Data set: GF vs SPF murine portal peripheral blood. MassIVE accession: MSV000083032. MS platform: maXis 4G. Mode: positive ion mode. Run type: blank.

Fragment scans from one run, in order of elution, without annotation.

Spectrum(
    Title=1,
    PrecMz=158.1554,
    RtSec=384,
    peaks={158.1556: 999, 102.0917: 187, 129.0213: 150, 133.9693: 143, 98.0690: 139, 83.0484: 128, 128.9313: 124, 115.9586: 113}
)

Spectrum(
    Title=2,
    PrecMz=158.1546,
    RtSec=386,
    peaks={158.1571: 999, 146.9656: 144, 102.0921: 128, 149.0108: 125, 152.9716: 110, 126.9561: 105, 111.0832: 102, 128.9518: 99, 137.0538: 97, 142.9675: 97, 116.9716: 81, 132.9616: 55, 106.9914: 42}
)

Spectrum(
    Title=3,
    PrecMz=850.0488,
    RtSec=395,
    peaks={808.0016: 999, 809.0000: 115, 850.0484: 101, 245.9363: 85, 515.6606: 72, 247.9351: 66, 254.9719: 66, 810.0181: 66, 712.7284: 61, 163.0312: 59, 208.0550: 58, 218.9064: 57, 271.9390: 56, 297.8693: 53, 655.9844: 50, 675.9612: 50, 846.0529: 49, 239.0457: 46, 349.9339: 45, 816.4592: 45, 209.1942: 44, 219.0049: 44}
)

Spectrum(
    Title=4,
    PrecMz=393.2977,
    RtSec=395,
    peaks={393.2963: 999, 318.9544: 226, 339.2369: 218, 145.0609: 184, 353.1342: 175, 301.1299: 171, 315.0594: 171, 185.8893: 166, 301.9886: 166, 157.0718: 162, 365.3755: 162, 260.9109: 158, 256.0576: 149, 315.9108: 149, 189.1678: 145, 246.0381: 145, 391.2487: 145, 140.9161: 141, 168.9017: 141, 221.0497: 141, 252.9999: 141, 304.9800: 141}
)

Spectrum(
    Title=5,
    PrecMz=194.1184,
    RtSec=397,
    peaks={194.1203: 999, 151.9491: 180, 135.0441: 172, 107.9606: 163, 144.0022: 104, 167.0241: 104, 102.9488: 102, 157.0086: 102, 153.0135: 78, 125.9658: 74, 161.0433: 74, 146.0161: 72, 151.0958: 72, 175.9943: 72, 134.9614: 70, 123.9781: 64, 154.9648: 64, 166.9738: 64, 171.9577: 59, 112.9924: 53, 154.9444: 53, 116.9793: 49}
)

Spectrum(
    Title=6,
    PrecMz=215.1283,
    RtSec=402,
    peaks={105.0569: 999, 211.0140: 387, 202.1250: 326, 131.9348: 266, 149.9414: 246, 149.0141: 241, 84.9595: 226, 131.0052: 221, 95.0495: 216, 150.0761: 211, 139.0772: 201, 75.0440: 196, 153.9359: 191, 134.9618: 186, 111.0798: 171, 150.0023: 171, 194.0862: 171, 198.0223: 171, 119.0011: 166, 77.0069: 161, 172.9549: 161, 178.9637: 161}
)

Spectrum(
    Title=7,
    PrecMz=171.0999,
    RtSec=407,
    peaks={171.1012: 999, 131.9315: 298, 78.9971: 217, 165.0108: 208, 111.0420: 199, 153.0920: 176, 119.0034: 172, 90.9766: 149, 104.0086: 149, 110.1075: 145, 150.0175: 145, 83.0872: 127, 85.1000: 122, 147.0010: 118, 149.9451: 118, 82.0743: 104, 111.0745: 104, 120.9803: 90, 123.9807: 90, 84.9578: 59, 159.0626: 54, 130.0342: 50}
)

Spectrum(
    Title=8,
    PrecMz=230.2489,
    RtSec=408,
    peaks={230.2510: 999, 113.0604: 297, 215.9933: 265, 159.9544: 229, 227.0564: 217, 220.9958: 193, 218.1260: 169, 175.0294: 165, 142.0973: 156, 188.9770: 156, 100.9697: 152, 99.9723: 144, 135.0468: 144, 113.9649: 140, 128.9847: 140, 128.9525: 128, 155.1055: 128, 198.0088: 128, 90.9496: 124, 157.0175: 112, 184.8859: 112, 135.0819: 104}
)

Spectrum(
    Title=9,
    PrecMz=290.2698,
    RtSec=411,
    peaks={290.2710: 999, 242.2460: 422, 85.1093: 108, 228.0310: 106, 272.2534: 86, 105.0323: 84, 177.0239: 79, 214.9151: 79, 222.0497: 79, 253.0511: 79, 249.0443: 77, 260.9105: 77, 215.0029: 75, 109.1016: 62, 243.0670: 59, 243.9171: 57, 266.9788: 57, 135.1083: 55, 181.0533: 55, 158.8632: 53, 181.0842: 53, 259.0713: 53}
)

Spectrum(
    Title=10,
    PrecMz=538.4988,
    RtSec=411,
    peaks={507.4975: 999, 498.4893: 798, 117.0918: 313, 470.0326: 257, 238.0739: 229, 507.4195: 219, 416.8770: 201, 231.8907: 196, 343.9439: 196, 399.4540: 191, 450.9460: 191, 420.4565: 187, 495.0038: 187, 435.9890: 182, 134.9438: 177, 364.9880: 177, 455.4579: 177, 463.2374: 177, 489.9404: 177, 497.3473: 177, 169.0517: 168, 519.0013: 168}
)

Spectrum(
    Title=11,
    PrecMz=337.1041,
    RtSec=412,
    peaks={337.1036: 999, 277.1798: 273, 308.0940: 237, 313.2013: 208, 237.1273: 151, 169.8560: 144, 204.8220: 140, 256.8795: 140, 277.1552: 140, 236.8645: 137, 266.1625: 137, 163.0253: 126, 161.0528: 119, 265.1371: 119, 269.0161: 119, 160.9977: 115, 291.0769: 115, 132.8865: 111, 157.0161: 111, 220.0362: 111, 319.1556: 108, 270.9267: 101}
)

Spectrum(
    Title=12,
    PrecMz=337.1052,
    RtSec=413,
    peaks={337.1069: 999, 331.2245: 114, 335.2304: 84, 263.0033: 80, 317.1183: 70, 302.3629: 61, 162.9916: 58, 151.9619: 56, 314.3208: 56, 188.9576: 55, 280.2331: 55, 107.9880: 53, 160.9758: 53, 197.0167: 53, 199.0443: 52, 311.9309: 52, 306.8858: 50, 312.1065: 50, 159.0234: 48, 244.9073: 45, 335.1831: 44, 294.9124: 42}
)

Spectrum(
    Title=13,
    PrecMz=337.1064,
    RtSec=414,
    peaks={337.1053: 999, 125.0345: 121, 240.9895: 98, 281.1240: 94, 271.9651: 86, 99.0795: 80, 296.8927: 80, 277.0360: 76, 145.0504: 70, 271.1536: 68, 277.0565: 68, 280.0434: 65, 311.8963: 65, 218.8773: 63, 291.1519: 61, 123.0417: 59, 195.1033: 59, 312.9614: 57, 225.1458: 55, 242.9828: 55, 274.9096: 55, 319.2196: 55}
)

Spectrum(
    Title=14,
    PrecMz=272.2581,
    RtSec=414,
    peaks={254.2471: 999, 272.2570: 709, 240.9550: 228, 255.2580: 224, 211.0947: 192, 242.9265: 192, 235.2086: 179, 215.0230: 171, 208.9581: 167, 229.0018: 167, 242.0441: 155, 227.0339: 151, 156.0094: 147, 200.9614: 147, 255.0356: 147, 251.0421: 143, 253.1909: 143, 139.0071: 139, 145.0253: 130, 227.8953: 130, 158.0720: 126, 172.0302: 118}
)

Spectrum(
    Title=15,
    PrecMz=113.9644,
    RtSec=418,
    peaks={113.9651: 999, 92.0042: 287, 91.0014: 280, 96.0479: 207, 112.0328: 194, 100.9396: 162, 88.0230: 152, 100.0050: 145, 104.0630: 145, 108.0097: 142, 104.0100: 118, 90.9481: 104, 97.0657: 52}
)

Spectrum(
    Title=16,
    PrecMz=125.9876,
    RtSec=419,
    peaks={84.9606: 999, 102.9734: 100, 97.0667: 63, 124.0415: 53, 84.9271: 52, 123.9548: 46}
)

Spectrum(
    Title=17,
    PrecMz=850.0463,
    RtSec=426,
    peaks={808.0006: 999, 809.0009: 174, 175.9909: 103, 675.9816: 90, 850.0529: 78, 247.9283: 73, 563.9678: 70, 334.9749: 67, 248.9118: 59, 299.9298: 58, 543.9524: 54, 104.1130: 48, 492.8894: 47, 537.8136: 46}
)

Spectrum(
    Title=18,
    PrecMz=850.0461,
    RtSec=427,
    peaks={808.0034: 999, 808.9929: 117, 317.9393: 87, 228.9121: 68, 391.9412: 67, 245.9391: 66, 785.3826: 62, 809.9933: 61, 675.9957: 59, 746.8162: 59, 175.9886: 57, 355.2044: 56, 484.9341: 56, 631.4103: 56, 249.9092: 53, 710.9911: 52, 299.9243: 49, 365.1607: 49, 705.9611: 49, 167.0669: 48, 565.1135: 48, 753.4573: 48}
)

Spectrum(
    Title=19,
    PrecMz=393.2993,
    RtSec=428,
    peaks={393.2994: 999, 297.0724: 219, 193.9964: 190, 351.1136: 185, 357.0326: 185, 391.2404: 177, 320.0202: 173, 283.0980: 169, 284.9275: 164, 132.0445: 160, 139.0065: 160, 319.0468: 156, 230.9560: 152, 120.9167: 148, 311.0181: 148, 195.0956: 143, 220.9709: 143, 276.8252: 143, 296.1306: 143, 151.0723: 139, 201.0048: 139, 326.9655: 135}
)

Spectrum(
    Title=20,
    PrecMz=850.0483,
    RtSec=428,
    peaks={808.0017: 999, 808.9963: 277, 850.0558: 194, 175.9888: 117, 225.9296: 105, 675.9808: 102, 810.0148: 98, 245.9355: 95, 411.9408: 78, 296.1558: 74, 523.9609: 73, 437.1953: 70, 258.9614: 62, 661.5532: 62, 340.9200: 61, 328.7867: 60, 577.3033: 60, 471.9602: 57, 210.9230: 56, 265.0050: 56, 442.2487: 56, 451.9771: 53}
)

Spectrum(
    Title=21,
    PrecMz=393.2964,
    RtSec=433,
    peaks={393.2968: 999, 338.9943: 159, 369.0128: 122, 362.8982: 120, 127.0758: 117, 350.9724: 117, 163.0021: 111, 278.9724: 111, 188.8457: 108, 337.1096: 105, 224.0668: 100, 317.0226: 100, 356.8495: 100, 113.9638: 97, 391.2494: 94, 131.0046: 91, 207.0609: 91, 360.0040: 88, 285.1641: 85, 133.0633: 83, 286.0240: 83, 197.1302: 80}
)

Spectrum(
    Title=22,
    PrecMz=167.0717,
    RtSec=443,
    peaks={84.9614: 999, 125.9851: 347, 143.9980: 341, 100.9879: 92, 111.0473: 92, 132.0604: 81, 148.8951: 78, 112.9933: 76, 121.0267: 76, 125.0800: 76, 131.0848: 73, 162.0021: 59, 102.9734: 50}
)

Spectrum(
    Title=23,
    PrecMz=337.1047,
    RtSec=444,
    peaks={337.1053: 999, 115.0394: 192, 258.9108: 163, 324.9672: 152, 285.9290: 148, 111.1198: 145, 273.0075: 145, 289.9163: 138, 335.2299: 134, 137.0547: 130, 261.9431: 130, 290.8795: 127, 319.1040: 127, 244.9050: 123, 335.3007: 123, 242.8978: 116, 331.2151: 116, 209.0643: 112, 189.0457: 109, 245.0696: 109, 252.9587: 105, 335.1218: 101}
)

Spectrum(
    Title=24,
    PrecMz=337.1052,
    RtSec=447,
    peaks={337.1058: 999, 254.1006: 144, 84.0817: 139, 326.8981: 139, 335.1844: 133, 333.3968: 130, 214.9901: 122, 296.1350: 122, 223.0046: 116, 143.9877: 102, 272.9471: 96, 154.9573: 93, 250.0697: 93, 315.0603: 91, 224.0415: 88, 200.8619: 85, 292.8932: 85, 335.2186: 85, 277.1685: 82, 181.0771: 79, 202.9874: 79, 212.1161: 79}
)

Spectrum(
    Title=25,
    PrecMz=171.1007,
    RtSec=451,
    peaks={171.0987: 999, 88.9527: 221, 159.0631: 204, 131.9317: 174, 151.9346: 115, 95.0866: 101, 116.0515: 98, 90.9067: 93, 126.0891: 93, 156.0012: 93, 147.9470: 91, 128.9830: 86, 131.0018: 81, 114.9515: 71, 148.9923: 64, 84.9589: 61, 148.0054: 59, 142.0095: 52, 149.9422: 49}
)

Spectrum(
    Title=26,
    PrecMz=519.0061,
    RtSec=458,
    peaks={498.4908: 999, 507.4960: 352, 445.1313: 319, 423.0432: 281, 199.9754: 253, 236.9628: 244, 321.1137: 230, 380.3281: 216, 377.8800: 211, 347.1668: 197, 498.6913: 188, 498.9888: 188, 196.9792: 183, 289.1675: 174, 461.4389: 174, 311.1946: 169, 323.9506: 169, 442.4942: 164, 280.8959: 160, 337.1964: 160, 360.9406: 160, 420.8125: 155}
)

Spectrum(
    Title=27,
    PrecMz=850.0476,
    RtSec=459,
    peaks={808.0023: 999, 809.0050: 224, 850.0364: 173, 676.0038: 67, 227.9240: 52, 693.0970: 50, 808.1685: 49, 244.9185: 48, 366.9690: 48, 497.3422: 47, 825.9847: 47, 593.0485: 46, 235.1397: 45, 319.9211: 45, 404.8718: 45, 271.8784: 44, 299.9316: 44, 478.8522: 44, 109.1032: 42, 249.8986: 41, 86.0942: 40, 261.8941: 40}
)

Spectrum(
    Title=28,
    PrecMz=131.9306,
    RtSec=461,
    peaks={121.9665: 999, 86.0971: 287, 88.0026: 235, 112.0272: 180, 110.0177: 165, 84.0159: 151, 109.0195: 136, 115.0789: 132, 112.9901: 129, 103.9561: 110, 114.9675: 110, 119.9379: 99, 80.9932: 95, 98.9971: 88, 85.9413: 84, 80.9296: 66, 122.9723: 62, 98.0234: 44}
)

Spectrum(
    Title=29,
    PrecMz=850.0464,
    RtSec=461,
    peaks={808.0010: 999, 809.0027: 175, 227.9265: 130, 175.9883: 90, 316.7568: 75, 850.0550: 73, 197.0965: 71, 234.9648: 71, 762.5852: 69, 183.9531: 66, 264.0426: 66, 339.9381: 65, 592.5658: 65, 165.9406: 64, 207.9189: 57, 229.9223: 53, 230.9154: 53, 811.0182: 52, 133.9811: 49, 209.1513: 49, 676.9877: 48, 704.9858: 48}
)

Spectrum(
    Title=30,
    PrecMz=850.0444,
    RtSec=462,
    peaks={807.9940: 999, 808.9910: 229, 850.0463: 147, 810.0146: 83, 246.9185: 72, 319.9372: 71, 322.9948: 70, 543.9593: 70, 184.0746: 69, 227.9295: 68, 523.9420: 63, 137.1005: 60, 263.1057: 57, 144.0728: 53, 302.0543: 51, 204.0624: 48, 330.9107: 48, 245.0182: 47, 312.9993: 47, 807.8991: 47, 339.9412: 46, 390.0609: 46}
)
